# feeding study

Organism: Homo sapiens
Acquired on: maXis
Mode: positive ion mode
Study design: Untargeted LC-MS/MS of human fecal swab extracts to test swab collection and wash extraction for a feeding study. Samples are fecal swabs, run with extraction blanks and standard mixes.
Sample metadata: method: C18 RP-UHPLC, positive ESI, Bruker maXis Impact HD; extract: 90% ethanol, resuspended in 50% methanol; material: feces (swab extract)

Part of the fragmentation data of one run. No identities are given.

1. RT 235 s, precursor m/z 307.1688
**S (> 50 %)** 136.0773 138.0928 164.0725
**M (10–50 %)** 83.0866 126.0928 166.0882
**W (≤ 10 %)** 122.0609 124.0772 137.0804 139.0956 152.0721 165.0762 180.1037 291.1743

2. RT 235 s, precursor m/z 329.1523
**S (> 50 %)** 136.0769 164.0726 165.0766 166.0800 219.1150 329.1534
**M (10–50 %)** 84.0817 110.0716 124.0760 125.0067 126.0897 137.0806 180.1031 191.0577

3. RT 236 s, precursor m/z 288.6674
**S (> 50 %)** 219.1153
**M (10–50 %)** 108.0819 124.0770 125.0067 126.0142 126.0924 145.0446 159.0933 160.1008 162.0929 168.1037 220.1181
**W (≤ 10 %)** 83.0867 117.0497

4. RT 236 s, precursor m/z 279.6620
**S (> 50 %)** 127.0225 180.1038 219.1152 262.1580
**M (10–50 %)** 110.0611 120.0823 125.0070 125.0847 126.0150 159.0937 162.0933 164.0717 190.1361 263.1630

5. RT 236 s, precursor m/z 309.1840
**S (> 50 %)** 126.0927 166.0880
**M (10–50 %)** 83.0864 124.0767 136.0775 138.0927 164.0723 263.1797 291.1739
**W (≤ 10 %)** 148.0772 167.0902 204.1047 249.1634 307.1545

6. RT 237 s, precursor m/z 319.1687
**S (> 50 %)** 196.0990
**M (10–50 %)** 126.0925 150.0932 178.0885
**W (≤ 10 %)** 83.0864 132.0826 136.0779 195.0913 197.1021 246.1390 248.1294 257.1690 276.1640 301.1578

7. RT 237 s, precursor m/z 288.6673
**S (> 50 %)** 219.1150
**M (10–50 %)** 108.0820 124.0767 125.0069 126.0144 126.0928 145.0444 159.0936 160.0996 162.0932 168.1040 180.1035 204.0921 220.1183

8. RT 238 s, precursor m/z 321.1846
**S (> 50 %)** 196.0987
**M (10–50 %)** 126.0927 136.0775 150.0932 164.0723 178.0882 321.1849
**W (≤ 10 %)** 83.0863 108.0824 124.0778 132.0818 197.1018 234.1151 276.1622

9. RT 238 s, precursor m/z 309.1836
**S (> 50 %)** 126.0922 136.0777 138.0930 164.0725 166.0883
**M (10–50 %)** 83.0869 120.0824 124.0776 125.0054 134.0972 165.0762 180.1044 291.1730 307.1578

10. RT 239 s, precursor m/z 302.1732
**S (> 50 %)** 180.1042
**M (10–50 %)** 83.0867 109.0765 110.0728 120.0812 121.0900 124.0792 125.0068 126.0927 127.0225 138.0925 147.0929 170.0664
**W (≤ 10 %)** 205.0989

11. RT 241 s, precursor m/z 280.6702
**S (> 50 %)** 180.1040
**M (10–50 %)** 99.0932 125.0074 126.0927 127.0226 138.0930 166.0884 181.1073 264.1739
**W (≤ 10 %)** 83.0864 110.0615 120.0820 170.0655 204.1521

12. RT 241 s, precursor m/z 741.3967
**S (> 50 %)** 741.3969
**W (≤ 10 %)** 86.0975 138.0931 166.0885 180.1043 213.1264 215.1419 229.1582 283.1220 305.1887 359.1605 431.1855 738.3712 739.3668

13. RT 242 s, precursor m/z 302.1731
**S (> 50 %)** 180.1039
**M (10–50 %)** 120.0839 124.0779 125.0065 126.0926 127.0231 138.0925 162.0940 205.1006
**W (≤ 10 %)** 110.0719 140.0849 147.0924 184.1726 191.1099

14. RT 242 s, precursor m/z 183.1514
**S (> 50 %)** 72.0820
**M (10–50 %)** 123.0808 136.0768
**W (≤ 10 %)** 73.0875 91.0556 101.9490 107.0878 108.0817 118.9423 119.0876 120.0808 137.0808 157.0152 164.0744

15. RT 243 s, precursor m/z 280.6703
**S (> 50 %)** 180.1041
**M (10–50 %)** 99.0932 125.0072 126.0932 127.0228 138.0929 166.0881 181.1065 204.1504 264.1729
**W (≤ 10 %)** 83.0864 120.0822 121.0899 170.0649

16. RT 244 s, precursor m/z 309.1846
**S (> 50 %)** 83.0867 126.0931 166.0884
**M (10–50 %)** 124.0774 138.0931 263.1789 291.1737
**W (≤ 10 %)** 95.0861 127.0962 148.0777 167.0912 180.1046 218.1207 249.1615

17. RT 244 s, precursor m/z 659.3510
**S (> 50 %)** 86.0979 129.1036 145.0981 173.0941 187.1468
**M (10–50 %)** 155.0836 159.0932 171.1137 175.1097 180.1055 186.1274 213.1270 268.1683 331.1676

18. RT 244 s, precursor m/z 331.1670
**S (> 50 %)** 331.1659
**M (10–50 %)** 180.1039 206.0818
**W (≤ 10 %)** 124.0767 125.0070 126.0939 137.0613 139.0773 147.0818 162.0950 166.0872 180.0500 250.1162 255.1231

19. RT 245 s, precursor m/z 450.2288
**S (> 50 %)** 164.0729 190.0514 236.0582 254.0687 307.1330 325.1431
**M (10–50 %)** 126.0926 136.0767 180.1037 182.0837 207.1168 218.0485 261.1280 308.1191

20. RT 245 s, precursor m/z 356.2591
**S (> 50 %)** 98.0979
**M (10–50 %)** 86.0978 155.1198 183.1880 211.1837
**W (≤ 10 %)** 69.0715 99.1012 100.1135 126.0924 127.1248 130.0874 180.1038 184.1910 243.1726

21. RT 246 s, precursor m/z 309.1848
**S (> 50 %)** 126.0928 166.0882
**M (10–50 %)** 83.0867 124.0772 138.0931 291.1744
**W (≤ 10 %)** 127.0966 148.0775 167.0926 180.1050 204.1042 249.1644 263.1797 307.1565

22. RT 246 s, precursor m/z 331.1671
**S (> 50 %)** 331.1661
**M (10–50 %)** 180.1054
**W (≤ 10 %)** 111.0436 123.0862 124.0784 125.0068 127.0254 145.0465 145.1000 162.0924 183.0651 214.1236 255.1236 329.1588

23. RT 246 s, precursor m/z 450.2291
**S (> 50 %)** 164.0725 180.1043 308.1165 448.2140
**M (10–50 %)** 126.0926 182.0843 236.0617 254.0682 263.1058 281.1165 307.0909 307.1326 325.1440 448.2466

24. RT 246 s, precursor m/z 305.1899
**S (> 50 %)** 180.1040
**M (10–50 %)** 124.0779 126.0926 138.0935 166.0879 257.1303
**W (≤ 10 %)** 83.0862 120.0828 136.0759 162.0943 164.0717 181.1064 245.1679 258.1176

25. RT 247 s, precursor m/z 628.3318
**S (> 50 %)** 213.1264 485.2339 503.2452
**M (10–50 %)** 180.1048 320.1532 360.1498 378.1599 443.2222 467.2248 484.2500 486.2360 504.2485 610.3218 628.3334

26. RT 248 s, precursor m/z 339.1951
**S (> 50 %)** 164.0728
**M (10–50 %)** 136.0775 182.0838
**W (≤ 10 %)** 124.0779 137.0805 165.0761

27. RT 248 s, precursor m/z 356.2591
**S (> 50 %)** 98.0981
**M (10–50 %)** 86.0976 95.0500 100.1128 123.0804 124.0781 126.0927 145.1029 147.1197 155.1208 166.0896 180.1038 183.1873 211.1840

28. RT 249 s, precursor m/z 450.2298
**S (> 50 %)** 164.0729
**M (10–50 %)** 136.0778 165.0762 180.1043 182.0835 190.0527 207.1166 218.0488 236.0601 254.0698 290.1084 307.1335 308.1214 325.1437

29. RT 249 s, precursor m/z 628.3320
**S (> 50 %)** 503.2461
**M (10–50 %)** 126.0937 180.1037 213.1260 320.1546 360.1486 378.1588 443.2236 467.2265 468.2248 485.2373 504.2511 610.3207 628.3342

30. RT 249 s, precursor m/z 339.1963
**S (> 50 %)** 164.0728
**M (10–50 %)** 136.0773 182.0843
**W (≤ 10 %)** 126.0929 137.0802 165.0759
